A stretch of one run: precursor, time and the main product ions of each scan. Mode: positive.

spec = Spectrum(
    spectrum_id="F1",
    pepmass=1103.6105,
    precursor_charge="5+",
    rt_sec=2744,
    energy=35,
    mass=[891.351, 1008.685, 1086.464, 1260.134, 1320.396, 1833.123, 1872.417, 1897.685, 1917.851, 1920.973, 1932.333, 1937.180, 1943.397, 1945.934, 1954.087, 1956.911, 1959.401, 1961.524, 1966.830, 1968.634, 1969.409, 1973.617, 1977.638, 1985.792, 1987.340, 1992.953, 1998.913, 1999.649],
    height=[13, 6, 7, 6, 6, 19, 36, 8, 5, 10, 9, 6, 24, 12, 7, 5, 100, 29, 5, 16, 8, 28, 43, 12, 45, 70, 15, 11]
)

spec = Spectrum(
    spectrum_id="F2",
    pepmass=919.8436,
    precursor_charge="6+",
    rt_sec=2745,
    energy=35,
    mass=[736.666, 800.664, 804.017, 807.578, 850.678, 858.242, 883.387, 886.235, 889.792, 891.691, 896.217, 959.362, 968.304, 981.736, 982.391, 1004.752, 1007.939, 1009.075, 1275.066, 1482.765, 1808.925, 1880.862, 1914.961, 1941.639, 1971.987, 1974.680, 1985.133, 1986.345],
    height=[40, 13, 72, 13, 40, 16, 12, 13, 9, 22, 87, 25, 50, 42, 25, 33, 14, 33, 12, 24, 14, 51, 17, 12, 30, 100, 13, 12]
)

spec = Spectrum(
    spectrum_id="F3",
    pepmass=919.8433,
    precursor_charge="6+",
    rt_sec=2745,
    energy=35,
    mass=[718.005, 803.721, 896.053, 902.381, 958.440, 1482.950, 1806.923, 1835.634, 1867.989, 1908.716, 1924.155, 1925.704, 1929.826, 1938.087, 1952.123, 1956.409, 1959.150, 1964.156, 1964.758, 1965.546, 1972.095, 1974.183, 1983.181, 1989.740, 1993.593, 1996.684, 1998.610, 1999.400],
    height=[11, 15, 8, 10, 9, 8, 7, 16, 8, 9, 15, 18, 9, 43, 7, 11, 15, 9, 9, 14, 27, 29, 100, 27, 21, 79, 17, 9]
)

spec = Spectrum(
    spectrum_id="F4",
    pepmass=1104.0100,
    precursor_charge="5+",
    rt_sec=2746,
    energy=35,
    mass=[850.352, 891.563, 895.849, 968.244, 970.648, 981.716, 983.997, 1086.589, 1182.008, 1188.240, 1194.209, 1226.313, 1338.861, 1821.289, 1855.381, 1906.197, 1934.975, 1946.907, 1964.651, 1966.212, 1970.276, 1972.186, 1973.248, 1974.603, 1980.902, 1988.884, 1993.287, 1995.239],
    height=[40, 14, 29, 25, 12, 28, 15, 16, 13, 27, 70, 20, 25, 100, 14, 15, 13, 15, 16, 16, 14, 15, 47, 90, 27, 37, 14, 13]
)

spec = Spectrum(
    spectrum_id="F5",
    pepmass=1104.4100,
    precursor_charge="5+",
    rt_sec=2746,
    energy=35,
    mass=[677.330, 968.673, 982.263, 983.645, 1086.656, 1194.126, 1226.016, 1313.939, 1763.447, 1812.289, 1843.422, 1847.043, 1888.452, 1907.330, 1931.608, 1940.657, 1946.160, 1946.941, 1952.599, 1958.845, 1960.760, 1962.893, 1963.911, 1980.191, 1981.768, 1989.630, 1990.820, 1991.920],
    height=[5, 5, 6, 5, 5, 9, 5, 9, 6, 6, 5, 6, 10, 20, 13, 11, 11, 13, 18, 25, 6, 6, 6, 24, 40, 21, 100, 53]
)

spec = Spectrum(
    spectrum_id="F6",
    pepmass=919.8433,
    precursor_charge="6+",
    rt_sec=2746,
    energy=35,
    mass=[736.649, 803.989, 807.513, 850.410, 858.281, 883.792, 886.130, 891.384, 892.047, 896.130, 967.942, 968.607, 981.923, 1004.715, 1007.992, 1009.157, 1483.806, 1892.826, 1925.007, 1946.620, 1967.458, 1969.091, 1979.297, 1979.954, 1988.698, 1993.042, 1994.983, 1998.687],
    height=[33, 59, 24, 80, 23, 26, 35, 17, 24, 60, 34, 20, 82, 50, 24, 42, 28, 21, 28, 21, 16, 24, 25, 25, 100, 76, 24, 61]
)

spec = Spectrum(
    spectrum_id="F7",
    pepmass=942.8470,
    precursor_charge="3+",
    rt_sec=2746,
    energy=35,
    mass=[469.521, 527.491, 610.471, 720.435, 738.556, 761.986, 811.511, 834.411, 852.617, 871.513, 965.654, 979.367, 988.008, 988.905, 1011.686, 1026.334, 1141.525, 1256.241, 1304.750, 1306.819, 1843.946, 1877.787, 1900.324, 1933.796, 1981.270, 1986.990, 1990.915, 1997.252],
    height=[6, 6, 7, 8, 29, 7, 6, 6, 41, 7, 5, 18, 100, 7, 6, 5, 15, 6, 8, 38, 20, 15, 17, 9, 33, 12, 12, 10]
)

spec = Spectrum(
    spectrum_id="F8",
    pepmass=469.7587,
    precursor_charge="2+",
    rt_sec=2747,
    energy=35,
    mass=[166.039, 244.066, 287.123, 304.286, 305.259, 311.162, 313.163, 322.354, 339.104, 357.128, 378.177, 407.252, 423.987, 433.388, 437.773, 451.589, 452.203, 453.260, 460.929, 582.471, 608.453, 609.616, 626.491, 695.584, 738.655, 755.489, 756.575, 773.464],
    height=[8, 3, 4, 12, 4, 5, 20, 9, 23, 7, 3, 3, 22, 5, 9, 13, 100, 11, 12, 38, 40, 3, 5, 14, 5, 69, 4, 10]
)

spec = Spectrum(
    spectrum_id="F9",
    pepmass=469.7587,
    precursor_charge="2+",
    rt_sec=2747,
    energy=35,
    mass=[166.070, 287.229, 304.234, 305.177, 311.152, 313.193, 314.268, 322.219, 339.059, 348.474, 357.166, 378.245, 424.049, 435.192, 438.087, 452.173, 453.224, 460.930, 582.430, 583.549, 608.395, 609.425, 626.544, 695.498, 696.520, 755.441, 756.446, 773.525],
    height=[8, 3, 8, 4, 5, 15, 3, 7, 37, 3, 3, 3, 15, 3, 6, 100, 14, 26, 20, 7, 26, 9, 3, 6, 3, 47, 18, 6]
)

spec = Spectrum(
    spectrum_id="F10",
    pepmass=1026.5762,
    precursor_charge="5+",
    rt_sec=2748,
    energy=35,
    mass=[782.431, 810.410, 911.598, 1006.333, 1009.603, 1164.229, 1203.065, 1435.537, 1861.343, 1877.575, 1933.677, 1941.334, 1949.768, 1956.115, 1956.937, 1964.168, 1966.133, 1968.092, 1971.698, 1973.308, 1976.365, 1978.472, 1983.151, 1984.988, 1987.804, 1990.431, 1994.749, 1998.273],
    height=[5, 4, 3, 7, 4, 4, 5, 4, 6, 9, 3, 8, 100, 10, 21, 49, 5, 8, 45, 7, 8, 5, 48, 4, 3, 9, 4, 3]
)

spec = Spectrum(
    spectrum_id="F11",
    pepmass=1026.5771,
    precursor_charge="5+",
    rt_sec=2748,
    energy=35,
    mass=[782.518, 828.004, 828.664, 895.838, 898.707, 961.281, 980.668, 995.403, 999.399, 1002.359, 1003.219, 1008.336, 1009.603, 1058.722, 1097.732, 1173.010, 1202.500, 1223.756, 1225.552, 1289.412, 1346.059, 1946.772, 1953.255, 1960.848, 1968.657, 1978.596, 1990.623, 1996.711],
    height=[21, 14, 29, 12, 12, 29, 46, 33, 12, 22, 32, 11, 18, 16, 66, 58, 11, 34, 50, 26, 13, 15, 11, 13, 16, 100, 33, 69]
)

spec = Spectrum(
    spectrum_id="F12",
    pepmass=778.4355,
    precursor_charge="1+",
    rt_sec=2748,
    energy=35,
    mass=[240.245, 277.151, 353.200, 355.300, 371.225, 373.247, 390.239, 405.320, 406.288, 484.220, 501.181, 502.289, 516.217, 517.130, 519.372, 534.259, 602.702, 612.310, 614.225, 619.309, 629.530, 630.320, 647.392, 728.574, 732.358, 743.361, 760.393, 761.459],
    height=[1, 1, 3, 2, 3, 2, 2, 1, 4, 2, 6, 1, 4, 2, 2, 9, 3, 4, 2, 12, 11, 20, 100, 3, 2, 2, 12, 3]
)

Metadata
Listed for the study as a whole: food metagenome, blank sample
MS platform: LTQ-FT (Thermo Fisher Scientific)
Run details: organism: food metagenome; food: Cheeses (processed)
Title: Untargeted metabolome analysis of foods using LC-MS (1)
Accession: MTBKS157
